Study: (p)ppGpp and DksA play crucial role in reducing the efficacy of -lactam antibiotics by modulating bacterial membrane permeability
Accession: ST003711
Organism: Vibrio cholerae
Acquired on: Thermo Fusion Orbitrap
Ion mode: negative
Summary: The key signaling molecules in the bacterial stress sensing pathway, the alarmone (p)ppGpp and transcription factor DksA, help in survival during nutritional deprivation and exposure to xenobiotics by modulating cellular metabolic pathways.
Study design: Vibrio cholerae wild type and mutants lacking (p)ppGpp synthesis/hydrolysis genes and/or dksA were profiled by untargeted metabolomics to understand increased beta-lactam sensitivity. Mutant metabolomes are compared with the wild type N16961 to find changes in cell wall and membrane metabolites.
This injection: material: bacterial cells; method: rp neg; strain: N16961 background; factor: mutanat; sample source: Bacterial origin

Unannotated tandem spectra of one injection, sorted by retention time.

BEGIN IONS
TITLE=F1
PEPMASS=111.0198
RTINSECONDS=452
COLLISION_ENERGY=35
59.7545 53
73.7268 50
95.0323 48
111.0197 100
END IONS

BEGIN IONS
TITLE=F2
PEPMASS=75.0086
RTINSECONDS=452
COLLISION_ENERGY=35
52.4713 18
63.9992 20
72.0111 19
75.0085 100
END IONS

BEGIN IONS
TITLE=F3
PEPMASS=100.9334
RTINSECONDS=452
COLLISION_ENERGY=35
55.9368 100
58.3725 93
72.2329 88
END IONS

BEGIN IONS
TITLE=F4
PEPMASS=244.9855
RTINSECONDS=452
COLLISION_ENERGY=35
54.0006 8
61.9879 14
68.9953 19
94.8580 8
96.9015 8
103.8474 8
104.8490 8
114.0163 8
180.9892 100
END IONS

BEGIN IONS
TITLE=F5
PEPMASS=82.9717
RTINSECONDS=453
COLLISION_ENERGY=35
65.3036 92
70.6209 98
73.7752 100
END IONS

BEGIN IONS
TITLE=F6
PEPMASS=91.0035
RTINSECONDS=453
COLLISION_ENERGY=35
52.0696 90
57.3285 100
58.8066 92
64.2308 82
69.9236 83
70.2822 81
72.1147 96
79.8455 89
END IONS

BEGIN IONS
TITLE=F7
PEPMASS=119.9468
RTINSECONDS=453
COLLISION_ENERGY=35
51.0008 6
53.1581 6
61.9881 100
68.2964 7
71.2684 5
72.7363 6
94.7358 6
END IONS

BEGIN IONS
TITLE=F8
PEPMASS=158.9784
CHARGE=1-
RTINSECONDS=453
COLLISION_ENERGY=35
68.9952 11
97.9987 10
102.9884 100
116.8602 12
118.0256 9
130.9830 66
END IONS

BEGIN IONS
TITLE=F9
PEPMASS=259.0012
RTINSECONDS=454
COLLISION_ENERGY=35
61.9881 24
88.1178 11
102.9485 88
146.9381 49
154.9924 100
174.9987 60
190.8102 11
191.9459 15
END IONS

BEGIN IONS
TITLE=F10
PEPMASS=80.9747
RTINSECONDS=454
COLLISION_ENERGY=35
51.2959 91
56.2809 87
59.2806 91
63.4867 89
64.9130 83
66.1416 100
67.1325 92
END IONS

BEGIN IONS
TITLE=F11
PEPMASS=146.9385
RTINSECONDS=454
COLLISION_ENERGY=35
61.9881 100
END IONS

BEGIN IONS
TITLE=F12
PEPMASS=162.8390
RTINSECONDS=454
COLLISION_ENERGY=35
61.9880 100
116.0522 64
118.9921 74
158.9414 56
162.8387 71
END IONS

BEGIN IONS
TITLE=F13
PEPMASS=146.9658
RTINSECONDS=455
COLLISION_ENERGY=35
61.9881 100
END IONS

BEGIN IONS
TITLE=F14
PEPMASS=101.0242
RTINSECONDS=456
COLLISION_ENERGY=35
69.4341 92
90.0592 100
END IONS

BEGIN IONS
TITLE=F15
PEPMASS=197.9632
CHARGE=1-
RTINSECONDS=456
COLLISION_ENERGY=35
59.2581 3
61.9881 100
63.5199 3
74.3801 3
83.5785 3
85.1714 3
85.5940 3
128.2553 4
129.9754 6
130.7091 3
END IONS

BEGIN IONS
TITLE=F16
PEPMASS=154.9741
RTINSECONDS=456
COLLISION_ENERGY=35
58.8681 23
59.4000 24
61.4229 26
66.9941 82
83.3577 28
85.3620 23
88.7758 23
110.9838 100
143.6206 28
END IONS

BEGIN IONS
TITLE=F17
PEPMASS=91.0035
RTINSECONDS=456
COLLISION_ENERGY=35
50.4107 98
57.5817 85
63.4654 97
66.9608 100
70.9483 91
END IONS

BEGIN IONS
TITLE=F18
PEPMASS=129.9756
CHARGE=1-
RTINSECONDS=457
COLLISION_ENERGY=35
61.9881 100
END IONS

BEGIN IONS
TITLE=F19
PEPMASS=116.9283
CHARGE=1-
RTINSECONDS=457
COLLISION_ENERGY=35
73.0291 22
99.9255 100
116.9282 95
END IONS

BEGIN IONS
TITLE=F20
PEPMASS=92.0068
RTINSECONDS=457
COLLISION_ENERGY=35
54.8220 100
57.3901 91
80.6225 100
88.1253 100
END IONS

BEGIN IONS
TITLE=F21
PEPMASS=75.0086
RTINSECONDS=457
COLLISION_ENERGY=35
56.1323 22
57.3465 21
60.9907 21
67.2595 22
75.0083 100
END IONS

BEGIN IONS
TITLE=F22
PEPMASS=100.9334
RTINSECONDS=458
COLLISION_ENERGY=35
54.3132 76
56.4514 89
56.6833 86
61.4559 100
77.3667 89
END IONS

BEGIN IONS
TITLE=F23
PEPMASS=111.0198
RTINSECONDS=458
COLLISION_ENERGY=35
51.0924 79
54.5970 93
56.4071 83
56.4109 90
58.0784 87
81.1065 86
84.6449 87
85.4119 89
100.2382 100
END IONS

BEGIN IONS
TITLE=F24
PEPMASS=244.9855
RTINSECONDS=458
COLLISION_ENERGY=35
61.9879 9
62.0217 6
68.9954 12
95.0969 6
96.9019 6
101.0256 5
119.0223 6
120.8973 6
180.9892 100
198.0485 6
198.9662 6
END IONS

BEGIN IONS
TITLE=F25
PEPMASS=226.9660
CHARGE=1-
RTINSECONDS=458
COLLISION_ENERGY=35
86.9934 21
92.9956 88
102.9883 48
105.1385 14
130.9833 100
142.9925 87
158.9780 39
162.9983 55
166.0123 16
179.1465 14
180.0255 14
217.1837 15
END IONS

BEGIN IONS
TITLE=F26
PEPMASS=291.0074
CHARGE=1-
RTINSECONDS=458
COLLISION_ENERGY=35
61.9606 12
61.9880 24
116.9953 40
150.0027 15
166.9923 69
186.9986 100
203.2401 13
207.0049 42
END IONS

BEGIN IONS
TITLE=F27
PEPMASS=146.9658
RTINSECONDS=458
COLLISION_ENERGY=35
61.9881 100
END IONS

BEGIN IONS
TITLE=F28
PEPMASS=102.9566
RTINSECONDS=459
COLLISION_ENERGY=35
54.7639 92
74.9616 85
92.7512 90
97.3283 100
99.7030 83
END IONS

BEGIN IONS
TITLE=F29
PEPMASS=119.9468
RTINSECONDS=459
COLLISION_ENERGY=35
52.4425 6
52.8384 5
56.9353 5
61.9881 100
63.8160 5
68.4455 5
81.4807 5
94.3554 5
END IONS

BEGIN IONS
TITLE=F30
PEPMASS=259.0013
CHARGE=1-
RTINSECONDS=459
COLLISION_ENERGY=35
58.9586 11
61.9879 33
71.0533 11
102.9486 94
146.9383 72
154.9922 100
174.9984 67
191.9455 15
195.0051 18
END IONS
